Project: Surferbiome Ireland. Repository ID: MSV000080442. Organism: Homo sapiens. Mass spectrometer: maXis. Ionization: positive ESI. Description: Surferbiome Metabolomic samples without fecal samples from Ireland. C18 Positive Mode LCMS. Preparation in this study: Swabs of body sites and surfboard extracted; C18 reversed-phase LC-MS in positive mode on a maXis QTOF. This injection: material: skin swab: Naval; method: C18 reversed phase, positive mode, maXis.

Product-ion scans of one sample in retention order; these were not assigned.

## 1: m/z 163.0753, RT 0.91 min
85.1160 6
91.0534 27
99.0421 26
99.0975 32
103.0523 30
105.0331 93
105.1188 9
106.0339 17
106.8830 5
117.0912 30
118.0849 34
120.0806 25
125.0895 13
127.0379 28
128.0797 18
145.0502 17
145.0899 30
146.0910 26
147.0706 23
150.0263 31
163.0779 100

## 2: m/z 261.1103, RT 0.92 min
86.0944 22
125.0962 18
127.0730 24
128.0706 26
132.1003 34
135.1023 22
145.0957 29
148.0824 18
149.0952 21
155.1012 18
166.1185 18
179.1038 17
183.0950 18
197.1462 22
207.1445 31
209.1538 24
214.0870 18
221.0504 22
225.0970 18
225.1477 22
227.1326 19
228.1433 24
242.1451 21
243.0522 24
243.1018 20
243.1364 39
245.0739 18
261.1099 100

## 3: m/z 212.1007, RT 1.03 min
89.0614 5
93.0694 4
94.0288 3
105.0325 49
106.0358 5
107.0474 4
126.0606 4
133.0812 3
133.1010 3
135.0445 3
149.0598 100
149.0896 3
150.0383 4
150.0607 11
151.0408 5
151.0798 3
153.0875 3
154.0754 4
156.1575 3
163.0709 4
165.0850 3
167.0703 5
168.0713 3
176.1603 4
195.0349 4
195.0627 4
195.1221 4
196.1278 3

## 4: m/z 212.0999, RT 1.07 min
84.9619 5
97.0697 4
104.0191 5
104.1042 4
105.0326 43
123.0441 13
123.0767 4
125.0583 4
131.0755 4
133.1042 5
136.0814 5
138.0573 5
141.0914 4
149.0248 4
149.0600 100
149.9873 5
150.0360 5
150.0628 18
153.0496 8
153.0925 4
160.9911 4
165.0008 4
165.0505 4
165.0953 4
177.1300 4
178.0678 5
195.0649 5
195.1183 7

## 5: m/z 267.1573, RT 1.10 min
105.0353 18
110.0608 21
113.0357 16
115.0801 27
123.0811 26
132.0996 25
133.0836 19
133.1042 23
141.0961 18
151.1435 20
157.0531 17
161.0945 19
165.1259 17
170.0875 16
199.0082 20
199.0727 21
201.1339 16
207.0976 22
209.0774 20
210.1208 22
227.0816 24
231.1254 25
244.9774 21
245.0458 18
249.1109 19
249.1454 21
250.1442 20
267.1572 100

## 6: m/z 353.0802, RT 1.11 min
101.0573 79
157.1029 51
181.0823 87
183.0304 89
183.0974 76
184.0672 53
188.0612 60
195.1017 54
218.1430 99
223.0616 49
236.1600 69
239.0894 75
241.0667 93
252.0341 78
255.0378 86
267.0551 85
273.0591 51
281.1994 87
291.0611 69
308.1494 57
309.1901 57
317.1435 50
321.0744 62
334.3158 54
335.1923 58
351.1768 100
351.2214 69
353.0807 93

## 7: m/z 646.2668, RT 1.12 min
149.0581 100
150.0639 20
151.0653 13
152.0736 14
168.0817 15
184.0538 19
188.0776 20
247.0602 16
247.0915 18
314.8116 18
315.1237 84
316.1280 16
317.1259 14
332.1098 12
332.1501 16
335.1488 12
337.1017 68
338.1139 12
339.2150 18
354.1296 11
376.8987 12
445.2408 14
446.2354 13
455.2031 17
490.9965 17
499.1168 13
525.2020 13
583.2141 14

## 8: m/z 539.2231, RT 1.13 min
149.0661 8
185.0843 12
189.0822 7
214.9109 8
223.0944 10
225.1093 23
225.1597 10
227.0907 8
227.7862 7
229.1473 9
239.0833 8
261.1051 8
295.1996 8
297.6844 9
323.1759 10
325.1658 7
327.3272 7
333.7783 8
336.0810 10
337.1048 100
337.1642 18
338.1065 22
340.3069 9
365.1356 15
392.1742 10
407.1794 10
439.0422 8
510.2988 9

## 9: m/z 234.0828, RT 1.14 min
95.0494 43
97.0854 50
99.0421 42
106.0380 40
112.0825 56
121.0650 41
125.0584 44
127.0357 43
127.1119 39
137.0572 42
143.1080 45
155.0691 42
157.0856 40
163.0863 43
169.0832 53
171.1001 36
175.1278 55
188.0777 45
199.0986 50
206.9919 31
211.0527 35
215.1296 30
216.0899 34
216.1425 33
217.0992 29
217.1490 31
225.0702 47
234.0826 100

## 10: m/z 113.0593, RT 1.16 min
85.0628 55
96.0804 51
113.0580 100

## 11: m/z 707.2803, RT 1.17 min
164.0777 21
191.0387 27
196.1303 30
197.0389 19
225.1148 25
313.0715 22
317.1222 19
324.9542 26
337.0983 26
343.1545 26
345.1702 29
361.1289 22
365.1356 100
365.1959 29
366.1382 42
372.1667 21
384.0989 20
389.1919 23
421.9514 20
432.9861 22
485.2124 21
498.1222 21
509.0061 29
523.1583 23
530.1927 27
543.1323 20
545.0519 25
564.1225 22

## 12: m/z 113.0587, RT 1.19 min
85.0261 15
85.0664 13
90.0189 15
113.0594 100

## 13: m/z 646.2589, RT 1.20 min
109.8982 25
127.0872 21
149.0592 100
150.0611 33
169.0211 17
188.0678 19
221.0445 19
229.0329 17
230.0026 16
238.0823 15
261.1243 18
267.1266 21
275.0863 17
315.0831 16
315.1196 63
316.1261 34
330.1781 20
332.1563 18
333.1538 37
335.1757 17
337.1069 31
365.0835 16
377.9451 14
409.0587 17
422.0904 17
440.0840 16
444.0796 19
501.1482 15

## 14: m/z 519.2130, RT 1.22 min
110.0714 18
146.0599 26
157.0831 17
163.0711 22
183.1139 15
188.0704 100
189.0751 16
205.0968 92
205.1287 21
233.0880 16
247.0604 21
249.0954 21
267.1561 16
281.1363 21
283.1530 25
284.0938 15
311.2771 17
317.1403 13
337.1071 41
338.1088 17
343.0849 18
343.1586 15
365.1394 14
377.0340 18
407.0553 15
416.0357 14
451.5253 18
498.4822 14

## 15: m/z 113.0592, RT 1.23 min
86.0649 24
87.0748 25
95.0494 45
113.0617 100

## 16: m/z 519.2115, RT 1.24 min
146.0623 22
146.0815 16
149.0632 15
159.0900 18
163.0787 21
188.0723 100
189.1478 18
205.0951 70
206.1017 20
208.0973 20
233.0879 16
239.1725 16
249.0608 23
260.9478 15
266.2892 17
278.0981 25
306.1498 26
309.1250 27
315.1008 15
315.1243 20
324.0878 16
337.1043 32
338.0517 20
338.1109 19
339.0978 21
365.0342 15
451.4913 18
502.1100 15

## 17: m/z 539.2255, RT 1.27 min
111.0787 13
117.0933 12
149.0570 26
166.9368 15
178.0598 11
181.8061 12
223.0916 17
223.1417 11
224.0900 11
225.1090 50
226.0642 12
243.0893 12
269.0957 10
278.0912 14
300.1586 12
306.2609 10
335.6800 17
337.1055 100
338.1092 31
338.1460 12
354.0807 10
365.1410 15
366.1577 12
379.0897 11
384.0949 10
394.0736 12
424.2574 10
443.1666 10

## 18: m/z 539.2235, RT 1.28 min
125.0561 7
165.0620 7
190.1139 7
205.9948 8
215.0536 7
221.0266 8
225.1097 35
226.1081 9
251.0440 7
276.8760 8
277.3128 6
283.0256 7
283.1092 7
283.1493 8
299.1160 8
306.9187 9
307.0476 8
315.1288 7
325.1476 7
331.0562 9
337.1036 100
338.1078 28
340.1929 7
357.1545 8
365.1459 13
369.1089 8
384.1144 9
407.0026 8

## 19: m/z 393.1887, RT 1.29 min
96.0890 16
139.0727 16
143.0318 13
148.0533 17
149.0199 18
149.0575 34
151.0970 12
165.0927 19
183.0956 57
183.1298 16
188.0720 13
195.1210 14
205.1032 18
211.0236 15
213.0875 17
213.1110 15
233.0782 100
234.0800 23
235.1255 13
261.1094 15
289.0298 14
299.1126 12
309.1795 13
316.1388 19
337.1129 17
341.1652 14
373.1605 16
391.1589 12

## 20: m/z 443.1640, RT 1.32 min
101.0642 14
130.0964 16
132.1019 15
145.0501 12
187.0947 18
188.0693 19
203.0894 16
205.1003 25
213.1282 20
224.0965 12
227.0546 18
232.8663 12
233.0780 100
234.0821 26
235.0920 12
239.0955 12
241.9842 12
267.1526 12
267.2078 17
277.1374 19
281.1361 12
315.1254 12
323.2400 13
368.1969 13
370.9597 12
375.8958 12
403.2258 15
418.1056 16

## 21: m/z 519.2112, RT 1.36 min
129.1211 28
163.0405 25
175.0356 22
181.2089 21
188.0723 94
189.0821 26
204.1588 27
205.0990 100
205.1342 25
215.1353 25
233.0787 21
241.1377 23
248.2019 26
269.0338 26
269.0631 31
269.1088 20
280.0938 25
281.1360 22
307.1566 45
311.2628 24
317.1860 29
330.9839 23
337.1059 89
338.1143 25
345.1570 27
360.0833 21
392.1189 21
453.1525 21

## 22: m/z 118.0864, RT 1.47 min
117.0762 29
117.1041 18
118.0854 100
118.1238 58

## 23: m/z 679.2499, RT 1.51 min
163.0735 4
164.1057 3
167.0691 3
189.8482 3
195.0933 4
206.9546 3
225.8909 4
243.0925 3
315.1183 3
322.3757 4
337.0577 3
337.1043 54
337.1718 3
338.1077 14
340.0097 3
345.1569 4
349.1978 3
364.8707 3
365.1358 100
366.1400 30
367.1512 4
369.1198 4
383.1372 3
396.2035 4
425.0849 3
469.1467 3
486.1236 3
597.2183 3

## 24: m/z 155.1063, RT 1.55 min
91.0591 42
95.0493 49
95.0842 37
96.0909 43
97.0658 39
109.0994 49
111.0829 49
113.0610 42
119.0493 38
119.0849 41
121.0649 36
124.9538 23
127.0423 46
137.0632 34
137.0964 30
138.0455 25
138.0992 39
144.8969 19
145.0189 28
153.0285 31
155.1042 100

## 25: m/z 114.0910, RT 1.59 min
84.0919 4
90.9472 41
95.9915 4
97.0657 25
114.0898 100

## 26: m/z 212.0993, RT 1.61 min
88.9638 4
99.0436 4
105.0334 35
106.0348 11
107.0886 6
111.0409 3
113.0651 3
127.0736 4
138.1318 4
147.1161 4
149.0597 100
149.0858 4
150.0621 21
151.0773 4
151.1090 3
155.0737 4
163.0403 4
167.0676 9
169.0906 3
184.1668 3
192.0867 4
193.0549 3
193.1185 4
193.1572 5
195.0598 3
195.1208 3
209.1276 4
212.0961 6

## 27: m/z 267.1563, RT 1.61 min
135.0859 34
145.0978 22
147.1113 15
153.0899 20
169.0467 20
173.0947 23
175.0722 21
176.1074 38
183.0274 31
192.9997 26
197.0443 26
203.1401 9
209.0788 24
211.0349 32
213.1685 29
221.1210 34
231.1412 34
234.8997 18
243.0736 18
248.1264 20
249.1431 28
249.1921 28
251.1572 33
251.2233 24
265.1028 26
267.1540 100

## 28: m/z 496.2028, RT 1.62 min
125.1316 7
135.9746 5
147.0438 6
153.0505 6
167.0673 14
181.0829 5
183.1054 6
185.0802 21
209.0816 11
223.0702 7
235.0612 6
255.1136 6
265.0769 6
277.0941 7
281.0490 5
283.1161 6
286.1708 6
300.0894 7
317.1254 7
324.0908 6
335.2209 7
337.1043 100
337.1526 11
338.1066 25
365.1133 6
417.1261 8
448.1052 7
477.1929 6

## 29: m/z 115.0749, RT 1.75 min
97.0639 37
115.0779 100

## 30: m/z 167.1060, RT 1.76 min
85.0628 33
93.0350 36
97.0267 42
97.0991 31
99.0461 45
105.0353 88
105.0659 36
109.0269 40
109.0663 36
117.0117 45
120.0822 39
121.0235 34
122.1084 39
123.0415 40
123.0768 29
125.0633 39
125.9916 29
132.0332 50
141.0613 67
141.9854 28
149.0587 47
149.0968 45
151.0736 95
156.0484 50
167.1069 100

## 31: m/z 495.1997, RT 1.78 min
110.0358 13
115.0363 12
133.0536 12
143.1079 15
149.0612 12
160.9885 12
167.0780 11
173.1577 15
185.0798 30
185.1087 14
186.0872 11
194.0563 11
197.0138 15
207.1061 15
209.0806 30
209.1393 13
225.1028 16
247.0458 13
261.1134 15
269.0109 11
299.1067 12
311.1119 15
317.1195 19
321.0565 12
337.1046 100
338.1064 14
376.1617 14
474.2149 12

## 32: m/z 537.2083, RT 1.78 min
107.9584 8
128.0751 8
150.0700 8
157.0555 8
167.0677 11
204.0281 9
204.0707 12
213.0208 8
222.9814 13
223.0969 9
225.1103 56
257.0415 8
261.1049 10
280.0837 9
281.0626 12
297.2281 8
311.0663 14
317.0797 11
325.1354 8
337.1047 100
337.1566 11
338.1071 13
365.1335 9
365.2086 14
376.0499 9
383.0943 9
410.3057 9
429.2260 9

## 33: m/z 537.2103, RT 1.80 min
112.0551 6
132.0856 6
149.0643 7
174.1505 7
182.0528 7
189.1641 8
209.0589 6
220.1499 8
223.0893 10
225.1088 24
261.1115 6
265.1031 8
304.0387 7
307.8389 7
325.0832 7
333.1973 6
336.9853 6
337.1041 100
337.1497 10
338.1091 30
339.1050 7
356.1636 8
365.1450 7
370.2060 6
387.1319 7
401.1330 7
405.1161 8
415.4355 7

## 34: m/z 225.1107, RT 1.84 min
95.0920 16
99.0437 15
113.1287 23
125.0561 15
125.0961 16
127.1106 21
129.0940 17
151.0799 14
161.0970 20
161.1348 17
164.0828 15
165.0850 15
169.0831 19
172.1260 20
175.0751 16
179.1080 15
179.1437 17
189.0493 16
189.1258 39
191.0635 15
194.0840 15
206.0690 16
207.0631 28
207.0949 16
207.1366 42
209.0819 15
213.0556 19
225.1109 100

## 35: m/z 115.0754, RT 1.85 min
97.0631 73
115.0769 100

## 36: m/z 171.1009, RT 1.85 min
93.0656 44
95.0471 46
97.0658 41
99.8747 45
101.0262 39
101.9634 20
102.1241 15
109.1057 46
110.0295 44
115.1099 59
118.9678 35
124.0799 42
126.0607 55
131.8367 56
134.0899 47
138.1553 21
139.0446 52
140.0426 51
142.0611 37
149.0418 61
152.0368 42
152.0784 39
153.0852 30
154.0582 49
154.0927 51
168.0353 56
171.0998 100

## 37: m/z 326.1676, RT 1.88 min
95.0591 61
110.0713 55
117.0869 36
120.0762 46
121.1000 42
124.0313 36
133.0905 47
137.0571 36
138.1040 49
151.0726 44
156.0733 39
163.0710 43
169.0495 37
183.1057 48
184.1077 50
193.1188 47
220.0939 38
228.1523 40
238.9849 36
242.0709 37
245.0646 42
254.0103 40
268.0762 40
276.1060 47
286.0872 36
286.2722 44
311.1506 47
326.1661 100

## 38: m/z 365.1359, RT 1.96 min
85.0299 8
132.1018 9
137.0559 10
167.0693 10
168.0767 8
171.1158 9
182.0959 9
185.0789 18
187.0976 11
207.0349 8
217.1520 10
223.0995 9
241.0515 9
245.0772 10
245.1021 8
269.1254 13
285.0629 9
303.0797 9
317.1297 8
318.1606 10
329.2724 8
331.1411 8
342.2019 9
344.0909 8
347.0841 8
347.1248 9
363.1607 10
365.1394 100

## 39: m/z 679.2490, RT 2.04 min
106.0400 6
150.0603 6
166.0288 7
183.0707 5
206.0319 5
223.1299 6
232.1418 5
244.1132 5
257.0958 7
270.9969 6
275.6932 5
281.0793 5
290.0399 7
307.1157 6
336.7881 6
337.1051 70
338.1050 28
339.1095 6
353.0492 5
365.1369 100
366.1400 47
367.1400 10
405.1880 6
424.1223 5
464.2169 6
477.1674 5
496.1986 5
558.9880 5

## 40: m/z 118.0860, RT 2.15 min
116.9729 12
117.0998 22
117.1450 4
118.0846 100

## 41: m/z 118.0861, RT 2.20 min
117.0718 21
117.0933 6
117.9640 21
118.0855 100
118.1031 20

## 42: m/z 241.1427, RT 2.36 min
99.0448 17
105.0292 9
107.0824 9
123.0783 17
125.0946 9
126.8632 10
135.0908 9
139.0720 11
142.0991 10
149.0936 13
153.0922 9
157.0855 10
159.1175 9
164.0802 9
167.1052 14
183.0627 9
189.0948 10
189.1286 9
192.9751 9
195.1045 9
197.0557 9
199.0643 14
205.1257 9
207.1329 11
221.0563 10
223.1319 18
225.1178 12
241.1398 100

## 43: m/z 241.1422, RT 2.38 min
99.0446 18
105.0359 12
107.0845 10
109.0622 17
109.1010 10
125.0949 9
132.1046 10
138.8924 9
139.0729 9
141.0891 11
143.1021 10
149.0970 24
153.0927 13
165.1260 9
167.0448 12
173.0584 13
177.0900 10
181.1261 14
195.0995 11
197.1234 10
199.0616 10
200.0585 11
205.0945 9
207.1002 11
207.9052 11
223.0931 10
223.1367 19
241.1402 100

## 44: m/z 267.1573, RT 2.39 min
76.9411 21
82.0268 23
93.0714 50
106.0646 26
113.0590 19
115.0738 24
123.0787 19
135.1139 20
145.1005 26
149.0950 19
150.0605 20
153.0902 23
157.1030 21
167.1106 49
169.0858 25
169.1194 18
172.1027 22
177.0561 25
191.1103 28
206.0863 21
207.1121 18
209.1208 35
210.0864 20
249.1079 29
250.1129 21
250.1547 28
251.1283 30
267.1548 100

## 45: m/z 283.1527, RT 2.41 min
111.0777 7
112.0846 12
114.0695 6
121.1019 6
129.0556 10
133.0836 6
137.0944 7
141.0930 6
149.0613 6
153.0916 7
172.0922 6
173.1290 8
197.1144 6
205.1242 8
207.2150 7
209.1181 10
219.1424 6
222.0861 7
238.1437 6
248.1394 7
249.0765 6
264.1526 8
264.1784 6
265.1084 12
265.1453 16
266.1494 11
267.1603 6
283.1524 100

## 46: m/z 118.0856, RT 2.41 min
91.0516 11
99.0500 17
100.0755 12
101.0602 15
118.0865 100

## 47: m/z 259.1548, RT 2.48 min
95.0532 34
95.0842 56
97.0663 40
100.0411 43
121.0605 32
123.0776 54
126.0874 40
127.0759 40
130.1213 40
137.0570 66
139.0727 40
141.0895 63
143.1031 33
146.0477 34
149.1315 35
153.0900 38
165.0850 42
177.0929 40
179.1014 36
182.1225 36
185.1177 31
197.0249 33
207.1376 63
223.1344 46
225.1142 59
240.1354 36
241.1098 100
243.1213 79

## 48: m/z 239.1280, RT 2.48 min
95.0455 42
97.0658 45
99.0419 39
102.0457 42
105.0342 58
110.0700 40
115.0374 45
117.0954 42
129.0555 42
129.0849 47
135.0791 38
136.0373 48
143.1049 42
147.0873 38
147.1163 47
159.0172 47
163.0750 90
165.0957 47
190.0919 47
193.1242 48
195.1099 49
215.0623 60
221.0827 55
221.1175 100
222.1214 55
223.1314 42
232.1690 43
239.1257 72

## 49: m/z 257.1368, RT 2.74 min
95.0514 55
105.0333 30
111.0838 36
130.0580 33
135.1140 53
138.0947 30
141.0939 37
143.1088 31
157.1180 33
165.0906 33
173.0741 34
181.0922 32
182.1291 40
188.0858 36
193.0857 30
197.1193 30
203.1066 38
205.1229 52
207.1092 31
215.0424 33
220.1353 30
221.0830 31
221.1214 31
225.1717 30
239.1273 94
239.1772 35
241.1409 41
257.1332 100

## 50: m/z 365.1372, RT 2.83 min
109.0996 9
135.0401 9
141.0858 9
167.0689 13
168.0729 12
177.0623 11
181.0459 8
201.1228 8
203.1081 11
217.0934 8
217.1285 10
219.1337 8
220.1471 8
225.1509 8
231.0621 9
242.0649 9
243.0911 10
261.8574 8
270.0556 9
302.1771 8
306.1152 8
315.1469 8
318.1500 8
333.1867 9
345.1408 11
349.2224 8
363.1844 10
365.1357 100

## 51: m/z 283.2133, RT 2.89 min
97.0619 5
99.0440 10
112.0876 45
114.0609 4
121.0281 10
121.0584 5
123.0413 15
125.0616 4
143.0865 3
161.0945 5
165.0963 4
167.1115 5
181.0479 7
181.0878 6
183.1012 7
189.1258 4
207.1033 3
218.1988 4
223.1359 5
225.1079 6
247.1308 8
247.1701 4
248.1342 4
249.1476 4
265.1439 17
265.1776 6
266.1901 5
283.2126 100
